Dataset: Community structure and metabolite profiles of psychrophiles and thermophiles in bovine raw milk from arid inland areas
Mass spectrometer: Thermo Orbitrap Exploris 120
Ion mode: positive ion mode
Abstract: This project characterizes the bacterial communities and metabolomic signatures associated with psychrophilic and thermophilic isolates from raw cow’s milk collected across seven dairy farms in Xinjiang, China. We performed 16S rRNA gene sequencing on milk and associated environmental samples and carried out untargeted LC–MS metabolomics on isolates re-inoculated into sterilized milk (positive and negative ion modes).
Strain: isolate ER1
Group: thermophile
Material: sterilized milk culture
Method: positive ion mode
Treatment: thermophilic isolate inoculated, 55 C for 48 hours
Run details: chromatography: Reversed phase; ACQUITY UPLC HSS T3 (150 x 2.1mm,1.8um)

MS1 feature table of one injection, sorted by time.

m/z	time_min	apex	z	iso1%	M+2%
112.520	5.21	8.8e4	-	-	-
288.329	5.21	6.2e4	-	-	-
213.114	5.21	4.0e4	-	-	-
759.222	5.21	4.0e4	-	-	-
167.107	5.21	3.9e4	-	-	-
675.493	5.21	3.9e4	-	-	-
174.957	5.21	3.9e4	-	-	-
200.201	5.21	1.0e5	-	-	-
261.559	5.21	9.1e4	3	32	-
302.197	5.21	5.2e4	-	-	-
254.248	5.22	9.8e4	-	-	-
224.989	5.22	5.7e4	-	-	-
230.140	5.22	4.9e4	-	-	-
315.615	5.22	4.8e4	-	-	-
104.107	5.22	4.5e4	-	-	-
362.987	5.22	4.4e4	-	-	-
120.027	5.22	4.4e4	-	-	-
289.179	5.22	4.3e4	-	-	-
373.220	5.22	4.2e4	-	-	-
269.211	5.22	3.8e4	-	-	-
538.164	5.22	3.6e4	-	-	-
249.957	5.22	3.6e4	-	-	-
283.274	5.22	4.4e4	-	-	-
249.222	5.22	4.2e4	-	-	-
297.243	5.22	3.9e4	-	-	-
886.560	5.23	7.3e4	-	-	-
109.522	5.23	6.5e4	-	-	-
354.265	5.23	6.2e4	-	-	-
235.169	5.23	4.2e4	-	-	-
209.013	5.23	4.1e4	-	-	-
158.986	5.23	5.4e4	-	-	-
183.989	5.23	4.1e4	-	-	-
413.378	5.23	3.9e4	-	-	-
150.027	5.23	3.7e4	-	-	-
235.133	5.24	8.7e4	-	-	-
307.097	5.24	7.3e4	-	-	-
108.023	5.24	6.1e4	-	-	-
385.349	5.24	4.7e4	-	-	-
313.090	5.24	1.7e5	-	-	-
529.186	5.24	8.5e4	-	-	-
685.204	5.24	6.4e4	-	-	-
140.996	5.24	5.6e4	-	-	-
551.504	5.24	4.6e4	-	-	-
463.171	5.24	3.9e4	-	-	-
302.269	5.25	3.9e5	1	27	-
291.107	5.25	7.1e4	-	-	-
366.336	5.25	6.0e4	-	-	-
125.071	5.25	5.6e4	-	-	-
279.178	5.25	2.5e5	-	-	-
123.964	5.25	5.3e4	-	-	-
200.237	5.26	5.0e5	1	17	-
310.271	5.26	3.3e5	-	-	-
343.295	5.26	2.8e5	-	-	-
354.298	5.26	1.3e5	-	-	-
213.146	5.26	1.2e5	-	-	-
331.916	5.26	1.1e5	-	-	-
184.485	5.26	1.1e5	-	-	-
651.007	5.26	6.5e4	-	-	-
132.102	5.26	2.4e5	-	-	-
583.558	5.26	1.6e5	-	-	-
100.513	5.26	7.5e4	-	-	-
163.075	5.26	7.2e4	-	-	-
274.092	5.26	5.0e4	-	-	-
428.337	5.27	1.3e5	-	-	-
258.243	5.27	1.2e5	-	-	-
542.675	5.27	7.1e4	-	-	-
124.084	5.27	5.5e4	-	-	-
119.090	5.27	5.0e4	-	-	-
368.352	5.27	5.4e5	1	29	-
331.191	5.27	1.2e5	-	-	-
182.190	5.27	7.8e4	-	-	-
165.991	5.27	7.7e4	-	-	-
261.131	5.27	7.2e4	-	-	-
161.970	5.27	6.4e4	-	-	-
209.154	5.27	5.9e4	-	-	-
788.616	5.27	5.6e4	-	-	-
172.170	5.28	1.3e5	-	-	-
310.113	5.28	7.8e4	-	-	-
112.520	5.28	1.4e5	-	-	-
140.996	5.28	9.2e4	-	-	-
208.015	5.28	6.4e4	-	-	-
261.110	5.29	3.1e5	1	19	-
574.360	5.29	2.0e5	1	46	-
577.518	5.29	6.4e4	-	-	-
247.178	5.29	5.8e4	-	-	-
204.967	5.29	5.7e4	-	-	-
540.219	5.30	1.8e5	-	-	-
596.342	5.30	7.1e4	-	-	-
224.988	5.30	7.0e4	-	-	-
562.201	5.30	6.8e4	-	-	-
126.055	5.30	6.1e4	-	-	-
235.170	5.30	4.4e4	-	-	-
112.520	5.30	8.8e4	-	-	-
835.534	5.30	3.9e4	-	-	-
210.185	5.31	4.5e5	1	19	-
118.086	5.31	5.4e5	-	-	-
100.513	5.31	1.1e5	-	-	-
583.558	5.32	2.7e5	1	30	-
145.050	5.32	8.5e4	-	-	-
330.249	5.32	8.3e4	-	-	-
